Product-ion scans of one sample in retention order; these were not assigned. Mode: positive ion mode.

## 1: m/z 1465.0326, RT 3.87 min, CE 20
184.0724, 19; 778.5204, 1; 778.5521, 3; 779.5574, 2; 780.4305, 1; 780.5552, 100; 781.5580, 40; 782.5685, 3; 1465.0162, 2.

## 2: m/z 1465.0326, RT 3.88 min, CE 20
184.0746, 17; 185.0766, 2; 778.5323, 2; 779.5421, 2; 780.5541, 100; 781.5583, 36; 782.5363, 2; 782.5798, 5; 795.3751, 2.

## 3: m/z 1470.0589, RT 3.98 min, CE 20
184.0732, 14; 756.5537, 100; 757.5557, 35; 758.5649, 3; 782.5742, 3; 783.5915, 1; 1470.0604, 9.

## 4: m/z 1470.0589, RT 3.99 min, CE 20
184.0728, 17; 756.5535, 100; 757.5605, 38; 758.5102, 1; 758.5465, 2; 758.5805, 3; 782.5727, 16; 783.5737, 9; 784.5632, 1; 1470.0560, 10.

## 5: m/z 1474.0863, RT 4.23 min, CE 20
184.0741, 14; 756.5540, 1; 757.5587, 1; 758.5675, 100; 759.5716, 37; 760.5777, 4; 1474.0964, 11.

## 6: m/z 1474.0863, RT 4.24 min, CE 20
184.0740, 13; 756.5304, 1; 756.5681, 3; 757.5650, 2; 758.5690, 100; 759.5715, 33; 760.5744, 5; 1474.0857, 9.

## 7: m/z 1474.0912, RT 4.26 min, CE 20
184.0726, 16; 756.5359, 2; 756.5767, 2; 757.5472, 3; 758.5677, 100; 759.5696, 38; 760.5471, 1; 760.5726, 4; 760.6075, 1; 1474.0862, 9.

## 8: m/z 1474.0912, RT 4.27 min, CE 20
184.0728, 11; 756.5482, 2; 757.5737, 2; 758.5692, 100; 759.5710, 34; 760.5727, 2; 760.6063, 2; 784.5671, 1; 784.6024, 1; 1474.0742, 8.

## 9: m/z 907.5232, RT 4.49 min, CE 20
541.2009, 8; 542.2095, 4; 569.2016, 100; 570.2040, 58; 571.2039, 22; 597.1954, 28; 597.2178, 9; 598.2036, 14; 601.2316, 6; 628.2184, 21; 629.2267, 83; 630.2241, 38; 631.2170, 14; 907.5229, 30.

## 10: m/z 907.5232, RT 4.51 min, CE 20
541.2166, 12; 542.1968, 8; 569.2054, 100; 570.2070, 52; 571.2008, 19; 597.1981, 28; 598.2067, 17; 599.1931, 6; 628.2153, 26; 629.2234, 92; 630.2275, 39; 631.2318, 14; 848.5134, 6; 907.5289, 18.

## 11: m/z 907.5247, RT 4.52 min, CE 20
541.2204, 6; 569.2041, 100; 570.2075, 57; 571.2089, 30; 597.2016, 34; 597.2324, 6; 598.2112, 16; 599.2011, 9; 628.2058, 27; 628.2446, 8; 629.2255, 88; 630.2274, 45; 631.2294, 20; 907.5143, 34.

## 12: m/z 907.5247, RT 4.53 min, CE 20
493.2399, 10; 495.1560, 7; 541.2091, 8; 569.2071, 98; 570.2103, 45; 571.2051, 15; 597.1929, 22; 598.2089, 9; 599.2023, 9; 628.2147, 26; 629.2255, 100; 630.2265, 51; 631.2253, 21; 907.5293, 30.

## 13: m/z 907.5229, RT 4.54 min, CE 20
541.2095, 8; 569.2037, 100; 570.2043, 57; 571.2018, 22; 597.2010, 20; 598.1996, 22; 601.2413, 6; 628.1985, 8; 628.2264, 36; 629.2280, 82; 630.2246, 35; 631.2156, 12; 631.2435, 6; 907.5289, 26.

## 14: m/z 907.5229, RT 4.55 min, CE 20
541.2073, 20; 542.2011, 6; 569.1989, 100; 569.2230, 21; 570.2072, 51; 571.1959, 28; 571.2283, 8; 597.1981, 31; 599.1748, 7; 628.2175, 28; 629.2217, 83; 630.2339, 33; 631.2185, 16; 631.2507, 10.

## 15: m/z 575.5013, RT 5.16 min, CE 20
107.0878, 4; 109.1048, 11; 110.1105, 4; 119.0914, 5; 121.0963, 3; 122.1054, 4; 123.1111, 4; 123.1195, 10; 135.1208, 6; 151.1485, 7; 191.1823, 7; 234.7577, 3; 391.7789, 3; 575.5032, 100.

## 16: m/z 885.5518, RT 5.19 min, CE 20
547.2192, 55; 547.2482, 45; 548.2177, 9; 548.2447, 24; 549.2319, 7; 579.2527, 7; 606.2441, 14; 607.2086, 15; 607.2578, 100; 608.2607, 34; 609.2730, 7; 857.5170, 5; 857.5522, 6; 885.5459, 85.

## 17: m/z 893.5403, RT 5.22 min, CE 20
481.1898, 6; 482.1884, 3; 555.2242, 100; 556.2268, 58; 557.2209, 19; 583.2160, 26; 584.2126, 9; 585.2231, 3; 587.2474, 4; 614.2355, 61; 615.2412, 100; 616.2418, 58; 617.2440, 21; 893.5429, 46.

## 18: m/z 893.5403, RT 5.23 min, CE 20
481.1930, 4; 555.2239, 100; 556.2260, 54; 557.2289, 23; 583.2032, 9; 583.2264, 21; 584.2038, 4; 584.2249, 13; 585.2197, 6; 614.2349, 50; 615.2430, 94; 616.2466, 53; 617.2448, 20; 893.5418, 46.

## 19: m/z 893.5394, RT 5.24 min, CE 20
481.1840, 3; 555.1600, 2; 555.2228, 100; 556.2266, 47; 557.2237, 25; 558.2247, 3; 583.2195, 24; 584.2205, 10; 585.2272, 6; 614.2339, 44; 615.2432, 93; 616.2454, 49; 617.2451, 20; 893.5385, 38.

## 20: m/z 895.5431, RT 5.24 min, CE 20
555.2213, 82; 556.2275, 100; 557.2101, 29; 557.2349, 37; 558.2302, 15; 583.2187, 16; 584.2088, 12; 584.2310, 14; 614.2372, 21; 615.2426, 87; 616.2414, 83; 617.2449, 47; 618.2487, 13; 895.5439, 31.

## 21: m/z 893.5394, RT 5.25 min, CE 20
481.1853, 6; 482.1952, 3; 555.2247, 100; 556.2260, 50; 557.2288, 22; 583.2180, 26; 584.2186, 13; 585.2180, 5; 589.2507, 3; 614.2344, 51; 615.2401, 98; 616.2435, 50; 617.2463, 22; 893.5383, 47.

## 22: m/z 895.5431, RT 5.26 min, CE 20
555.2214, 76; 556.2259, 97; 557.2009, 15; 557.2244, 50; 558.2241, 13; 583.2140, 19; 584.2202, 27; 614.2326, 18; 615.2391, 78; 616.2446, 100; 617.2394, 43; 618.2422, 14; 893.5411, 12; 895.5428, 31.

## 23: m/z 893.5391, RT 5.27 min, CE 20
481.1862, 4; 482.1882, 3; 555.2230, 99; 556.2271, 56; 557.2211, 22; 582.2131, 4; 583.2195, 25; 584.2170, 11; 585.2242, 4; 614.2379, 50; 615.2424, 100; 616.2449, 54; 617.2418, 18; 893.5402, 55.

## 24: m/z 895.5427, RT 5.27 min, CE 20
555.2233, 68; 556.2260, 100; 557.2265, 49; 558.2258, 17; 583.2191, 20; 584.2176, 20; 585.2170, 12; 614.2350, 26; 615.2418, 88; 616.2433, 100; 617.2465, 48; 618.2460, 16; 893.5348, 15; 895.5419, 43.

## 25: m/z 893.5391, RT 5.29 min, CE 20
481.1874, 4; 555.2225, 98; 556.2239, 55; 557.2218, 24; 583.2156, 29; 584.2206, 14; 585.2103, 6; 585.2316, 4; 614.2362, 56; 615.2397, 100; 616.2444, 54; 617.2178, 5; 617.2490, 17; 893.5408, 43.

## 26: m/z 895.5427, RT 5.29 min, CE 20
555.2214, 57; 556.2247, 77; 557.2103, 13; 557.2321, 31; 558.2289, 10; 583.2202, 16; 584.2169, 19; 585.2171, 12; 614.2437, 21; 615.2408, 80; 616.2446, 100; 617.2419, 43; 893.5211, 7; 895.5420, 31.

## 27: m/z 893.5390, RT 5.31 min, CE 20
481.1793, 4; 482.1887, 5; 555.2249, 96; 556.2261, 51; 557.2263, 24; 583.2189, 24; 584.2276, 13; 585.2115, 5; 612.5549, 4; 614.2358, 71; 615.2432, 100; 616.2487, 55; 617.2478, 18; 893.5432, 41.

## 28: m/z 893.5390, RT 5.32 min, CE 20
481.1905, 7; 539.2275, 3; 555.2242, 89; 556.2256, 39; 557.2208, 14; 583.2054, 16; 583.2325, 9; 584.2211, 17; 614.2363, 59; 615.2385, 100; 616.2171, 18; 616.2460, 36; 617.2383, 18; 893.5308, 34.

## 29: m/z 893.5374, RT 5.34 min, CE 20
481.1781, 5; 482.2102, 4; 483.1686, 6; 555.2275, 91; 556.2279, 34; 557.2244, 15; 583.2238, 19; 584.2075, 8; 614.2347, 73; 615.2475, 100; 616.2439, 46; 617.2303, 13; 617.2643, 10; 893.5486, 46.

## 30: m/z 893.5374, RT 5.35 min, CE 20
481.1876, 8; 554.9980, 13; 555.2227, 78; 556.2355, 26; 557.2289, 14; 583.2073, 15; 583.2336, 13; 585.2155, 6; 614.2312, 47; 614.2560, 25; 615.2411, 100; 616.2438, 51; 617.2465, 14; 893.5472, 35.

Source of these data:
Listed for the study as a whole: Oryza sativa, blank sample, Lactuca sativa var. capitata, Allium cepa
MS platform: Waters Xevo G2 Q-Tof
This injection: organism: Cucumis sativus; tissue: fruit storage parenchyma(fruit flesh)
Title: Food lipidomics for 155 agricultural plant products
